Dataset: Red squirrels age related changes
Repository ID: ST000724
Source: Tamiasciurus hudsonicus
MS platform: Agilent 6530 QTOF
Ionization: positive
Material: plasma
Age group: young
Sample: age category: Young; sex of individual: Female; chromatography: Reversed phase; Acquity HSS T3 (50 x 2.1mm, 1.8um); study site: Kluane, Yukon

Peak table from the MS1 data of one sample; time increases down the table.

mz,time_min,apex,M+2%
190.943,0.72,1.9e3,-
196.862,0.72,1.8e3,-
249.154,0.72,7.6e3,-
156.041,0.72,4.9e3,-
65.005,0.72,4.4e3,-
73.028,0.72,4.3e3,-
361.054,0.72,2.5e3,-
371.029,0.72,2.5e3,-
55.017,0.72,1.7e3,-
235.165,0.74,2.4e3,-
198.093,0.74,2.3e3,-
114.065,0.74,2.2e3,-
161.009,0.74,1.7e3,-
236.999,0.76,1.8e3,-
215.016,0.77,6.7e3,-
148.981,0.77,1.7e3,-
247.040,0.77,2.3e3,-
157.009,0.78,2.1e3,-
130.525,0.78,1.9e3,-
84.960,0.80,1.8e3,-
236.147,0.80,1.7e3,-
334.065,0.82,1.8e3,-
125.987,0.82,4.9e3,-
172.975,0.82,3.7e3,-
158.006,0.82,1.7e3,-
128.034,0.83,1.9e3,-
130.528,0.83,1.9e3,-
143.034,0.83,1.8e3,-
149.100,0.84,1.7e3,-
286.120,0.86,3.7e3,-
146.044,0.86,2.4e3,-
161.011,0.86,1.7e3,-
219.096,0.88,4.6e3,-
155.040,0.88,3.3e3,-
141.066,0.88,1.7e3,-
55.055,0.89,8.5e3,-
135.004,0.89,8.4e3,-
219.098,0.89,4.4e3,-
174.040,0.91,2.8e3,-
190.992,0.91,1.9e3,-
234.989,0.91,1.9e3,-
180.996,0.91,1.7e3,-
227.010,0.91,1.7e3,-
205.988,0.92,2.2e3,-
267.062,0.92,2.8e3,-
267.059,0.93,3.2e3,-
189.122,0.93,2.9e3,-
74.024,0.93,2.3e3,-
275.008,0.93,2.1e3,-
142.944,0.93,1.7e3,-
245.077,0.94,2.9e3,-
155.032,0.95,2.5e3,-
173.043,0.96,8.5e3,-
276.107,0.96,2.4e3,-
186.110,0.96,1.7e3,-
91.040,0.97,5.9e3,-
84.045,0.97,5.7e3,-
158.117,0.97,2.5e3,-
204.063,0.98,8.7e3,-
166.060,0.98,5.7e3,-
135.010,0.98,5.3e3,-
172.041,0.98,4.6e3,-
219.019,0.98,3.9e3,-
296.067,0.98,3.2e3,-
262.128,0.98,2.5e3,-
124.041,0.99,3.1e3,-
167.076,0.99,2.5e3,-
102.055,0.99,2.3e3,-
128.986,0.99,2.0e3,-
156.071,0.99,1.6e3,-
110.013,1.00,6.6e3,-
184.086,1.00,4.4e3,-
185.985,1.00,4.3e3,-
56.050,1.00,3.7e3,-
286.093,1.00,3.3e3,-
63.045,1.00,3.0e3,-
165.169,1.00,2.1e3,-
180.993,1.01,2.8e3,-
65.006,1.02,5.4e3,-
73.029,1.02,4.9e3,-
263.197,1.02,2.5e3,-
55.019,1.02,2.3e3,-
161.009,1.02,5.6e3,-
170.025,1.02,2.4e3,-
168.098,1.02,2.3e3,-
148.111,1.03,2.8e3,-
157.044,1.03,2.1e3,-
292.230,1.03,2.1e3,-
171.028,1.03,1.8e3,-
58.066,1.03,1.7e3,-
116.105,1.04,3.1e3,-
215.017,1.05,7.0e3,-
140.989,1.05,2.2e3,-
128.107,1.07,4.2e3,-
145.035,1.07,2.6e3,-
174.035,1.07,1.7e3,-
175.002,1.08,7.7e3,-
319.123,1.09,1.9e3,-
147.075,1.10,3.6e3,-
273.084,1.11,3.4e3,-
143.036,1.12,3.3e3,-
404.176,1.13,3.3e3,-
61.041,1.15,1.6e3,-
158.963,1.17,1.8e3,-
427.109,1.18,1.8e3,-
148.097,1.19,2.7e3,-
152.033,1.21,8.1e3,-
84.046,1.21,4.4e3,-
140.065,1.21,2.0e3,-
91.019,1.22,1.7e3,-
107.071,1.24,3.0e3,-
276.100,1.25,2.4e3,-
290.136,1.25,2.2e3,-
197.986,1.29,5.2e3,-
88.040,1.29,3.0e3,-
147.004,1.29,2.5e3,-
125.022,1.30,7.2e3,-
167.078,1.30,5.4e3,-
122.016,1.30,1.8e3,-
145.097,1.31,4.4e3,-
224.128,1.31,1.8e3,-
186.111,1.32,1.7e3,-
123.045,1.32,6.1e3,-
101.024,1.33,2.8e3,-
147.043,1.34,4.6e3,-
119.049,1.34,2.9e3,-
248.148,1.34,2.3e3,-
213.981,1.34,1.8e3,-
292.074,1.35,2.5e3,-
559.151,1.36,6.1e3,-
307.046,1.36,4.7e3,-
233.010,1.37,2.4e3,-
182.985,1.37,3.8e3,-
245.078,1.38,4.4e3,-
229.154,1.38,3.9e3,-
142.964,1.38,2.3e3,-
185.039,1.38,1.9e3,-
267.058,1.39,5.3e3,-
145.047,1.39,2.2e3,-
162.530,1.40,1.8e3,-
276.101,1.41,5.7e3,-
221.091,1.41,2.0e3,-
189.008,1.45,2.8e3,-
203.973,1.46,2.1e3,-
292.077,1.47,2.1e3,-
127.036,1.47,8.3e3,-
200.001,1.48,3.1e3,-
149.018,1.48,2.5e3,-
171.061,1.48,1.8e3,-
233.060,1.49,3.3e3,-
182.986,1.49,2.5e3,-
175.019,1.49,2.5e3,-
115.025,1.49,2.2e3,-
171.064,1.49,1.6e3,-
262.014,1.50,2.4e3,-
263.023,1.50,2.1e3,-
144.101,1.50,2.1e3,-
351.096,1.50,2.0e3,-
69.070,1.51,4.7e3,-
247.049,1.53,2.9e3,-
124.029,1.54,2.1e3,-
432.238,1.54,1.9e3,-
155.086,1.54,1.9e3,-
176.069,1.55,2.7e3,-
145.049,1.57,2.2e3,-
171.063,1.59,1.7e3,-
176.072,1.61,1.8e3,-
307.045,1.62,7.6e3,-
278.122,1.63,1.9e3,-
560.153,1.63,1.8e3,-
340.197,1.66,2.3e3,-
185.041,1.69,2.3e3,-
105.529,1.72,3.8e3,-
150.051,1.72,2.1e3,-
130.071,1.72,3.9e3,-
222.082,1.72,2.0e3,-
251.064,1.72,1.7e3,-
194.117,1.73,3.5e3,-
126.041,1.73,3.0e3,-
215.029,1.73,2.3e3,-
231.002,1.73,2.1e3,-
116.069,1.73,1.7e3,-
296.196,1.75,2.0e3,-
116.029,1.76,2.0e3,-
186.112,1.79,5.8e3,-
160.076,1.81,6.8e3,-
177.102,1.81,5.5e3,-
231.084,1.82,7.8e3,-
445.183,1.82,7.6e3,-
221.093,1.82,4.7e3,-
189.008,1.82,2.2e3,-
154.064,1.83,3.7e3,-
136.043,1.83,2.6e3,-
175.048,1.84,5.5e3,-
146.080,1.86,1.7e3,-
152.057,1.87,5.4e3,-
294.156,1.87,2.4e3,-
537.169,1.88,4.0e3,-
142.964,1.88,2.8e3,-
292.074,1.88,2.3e3,-
168.064,1.89,2.3e3,-
178.122,1.89,1.8e3,-
146.116,1.89,1.7e3,-
211.086,1.91,2.4e3,-
130.007,1.95,2.4e3,-
203.053,1.97,2.8e3,-
61.040,1.97,1.7e3,-
142.965,2.00,3.3e3,-
139.964,2.04,1.7e3,-
230.138,2.05,2.9e3,-
147.071,2.07,2.1e3,-
174.111,2.07,1.9e3,-
99.045,2.12,2.1e3,-
139.037,2.13,6.1e3,-
110.009,2.14,2.5e3,-
147.068,2.15,2.7e3,-
97.969,2.20,3.3e3,-
166.048,2.21,1.9e3,-
144.066,2.22,6.6e3,-
134.040,2.22,2.2e3,-
169.050,2.23,1.9e3,-
193.066,2.24,2.6e3,-
158.154,2.27,2.3e3,-
141.053,2.27,2.1e3,-
194.117,2.29,2.5e3,-
101.060,2.30,3.6e3,-
322.123,2.31,2.6e3,-
153.065,2.32,2.6e3,-
151.096,2.33,3.2e3,-
167.013,2.33,1.8e3,-
215.088,2.34,2.4e3,-
158.003,2.37,4.9e3,-
116.029,2.40,2.4e3,-
102.013,2.40,2.2e3,-
171.028,2.41,4.0e3,-
182.985,2.45,5.4e3,-
194.118,2.45,2.3e3,-
84.960,2.46,5.9e3,-
126.974,2.46,3.5e3,-
374.096,2.55,2.7e3,-
247.097,2.55,2.5e3,-
143.001,2.55,1.7e3,-
194.083,2.56,1.9e3,-
169.055,2.56,1.6e3,-
157.969,2.57,3.5e3,-
103.024,2.57,4.4e3,-
204.008,2.57,1.8e3,-
100.082,2.58,2.4e3,-
141.019,2.58,1.9e3,-
239.048,2.59,3.7e3,-
118.086,2.68,4.2e3,-
170.988,2.69,1.7e3,-
182.985,2.72,5.6e3,-
97.969,2.72,3.3e3,-
102.013,2.72,2.1e3,-
134.040,2.73,1.7e3,-
202.143,2.75,2.2e3,-
132.101,2.76,3.4e3,-
127.048,2.81,2.0e3,-
143.961,2.88,1.7e3,-
132.002,2.89,1.8e3,-
247.025,2.90,7.2e3,-
225.044,2.90,2.5e3,-
276.181,2.93,2.3e3,-
142.965,2.95,3.4e3,-
158.998,2.95,1.9e3,-
158.082,2.98,2.3e3,-
127.075,2.99,2.4e3,-
207.088,2.99,2.0e3,-
185.078,3.01,6.0e3,-
134.040,3.03,2.1e3,-
180.063,3.04,4.5e3,-
158.080,3.04,3.4e3,-
130.007,3.06,2.1e3,-
202.144,3.08,4.4e3,-
141.053,3.09,1.9e3,-
382.179,3.13,1.8e3,-
143.036,3.17,2.4e3,-
122.057,3.17,1.7e3,-
171.063,3.19,2.6e3,-
200.073,3.22,2.7e3,-
116.029,3.25,2.7e3,-
139.964,3.28,1.8e3,-
166.084,3.32,5.7e3,-
144.102,3.32,4.1e3,-
158.003,3.33,5.0e3,-
167.014,3.34,1.9e3,-
134.041,3.35,2.1e3,-
129.537,3.38,3.1e3,-
194.117,3.38,2.6e3,-
461.213,3.39,2.1e3,-
216.067,3.40,2.1e3,-
150.052,3.40,2.1e3,-
194.111,3.42,2.5e3,-
126.976,3.49,4.0e3,-
261.102,3.51,2.2e3,-
157.084,3.53,7.1e3,-
151.037,3.55,1.6e3,-
146.118,3.57,2.1e3,-
311.160,3.60,2.1e3,-
61.008,3.61,1.8e3,-
130.007,3.62,1.8e3,-
185.006,3.64,1.9e3,-
195.122,3.66,2.4e3,-
217.105,3.67,8.3e3,-
129.055,3.67,7.5e3,-
243.053,3.67,3.6e3,-
143.070,3.67,3.4e3,-
191.075,3.67,3.0e3,-
131.065,3.67,2.5e3,-
111.044,3.68,4.6e3,-
101.060,3.68,3.1e3,-
161.085,3.68,4.6e3,-
431.169,3.68,3.8e3,-
145.075,3.68,2.0e3,-
132.082,3.69,7.2e3,-
413.177,3.69,6.9e3,7
130.065,3.69,6.7e3,-
147.061,3.69,5.8e3,-
144.079,3.69,5.4e3,-
433.164,3.69,3.1e3,30
170.058,3.69,2.8e3,-
133.080,3.70,3.4e3,-
160.091,3.70,2.1e3,-
142.063,3.70,1.7e3,-
653.218,3.71,1.8e3,-
384.115,3.75,2.0e3,-
312.131,3.76,1.8e3,-
132.101,3.82,2.0e3,-
304.175,3.83,1.9e3,-
217.015,3.84,1.9e3,-
201.046,3.85,2.8e3,-
89.531,3.86,4.0e3,-
184.996,3.86,1.8e3,-
149.003,3.88,1.8e3,-
282.119,3.89,5.0e3,-
59.050,3.89,2.3e3,-
167.013,3.92,2.3e3,-
205.047,3.93,2.2e3,-
158.999,3.93,2.0e3,-
143.034,3.93,2.2e3,-
118.086,3.96,3.9e3,-
136.061,3.96,2.5e3,-
242.102,3.96,2.0e3,-
184.993,3.96,1.7e3,-
134.040,4.00,2.0e3,-
83.049,4.03,2.2e3,-
158.082,4.04,4.2e3,-
180.063,4.04,3.5e3,-
194.117,4.08,2.4e3,-
159.022,4.10,2.9e3,-
371.028,4.10,2.6e3,-
340.995,4.10,1.7e3,-
163.016,4.11,7.1e3,-
183.529,4.11,5.9e3,-
343.060,4.11,2.8e3,-
194.066,4.11,2.0e3,-
382.022,4.12,1.8e3,-
134.044,4.16,2.1e3,-
151.036,4.18,1.8e3,-
214.051,4.18,2.8e3,-
192.069,4.18,2.6e3,-
143.035,4.18,2.3e3,-
167.012,4.18,2.2e3,-
181.083,4.19,4.7e3,-
188.071,4.21,3.6e3,-
60.082,4.22,2.5e3,-
130.006,4.22,1.8e3,-
187.094,4.23,5.8e3,-
165.113,4.23,1.6e3,-
143.960,4.24,2.0e3,-
159.000,4.25,2.0e3,-
236.128,4.26,2.7e3,-
139.073,4.31,3.3e3,-
293.063,4.35,5.2e3,-
293.065,4.36,6.1e3,-
220.119,4.38,2.9e3,-
160.096,4.38,2.5e3,-
182.079,4.39,2.5e3,-
196.098,4.42,3.8e3,-
211.060,4.43,3.1e3,-
187.107,4.43,2.8e3,-
135.101,4.46,2.7e3,-
157.083,4.47,8.3e3,-
225.105,4.50,3.4e3,-
195.064,4.51,1.9e3,-
149.003,4.51,1.8e3,-
284.148,4.51,1.8e3,-
210.046,4.52,2.1e3,-
226.017,4.52,1.8e3,-
210.043,4.53,2.2e3,-
245.046,4.56,6.2e3,10
223.065,4.56,3.1e3,-
298.097,4.57,5.1e3,-
175.034,4.57,1.7e3,-
97.037,4.58,2.6e3,-
117.550,4.58,1.7e3,-
198.046,4.59,3.2e3,-
414.186,4.59,2.4e3,-
311.127,4.59,2.0e3,-
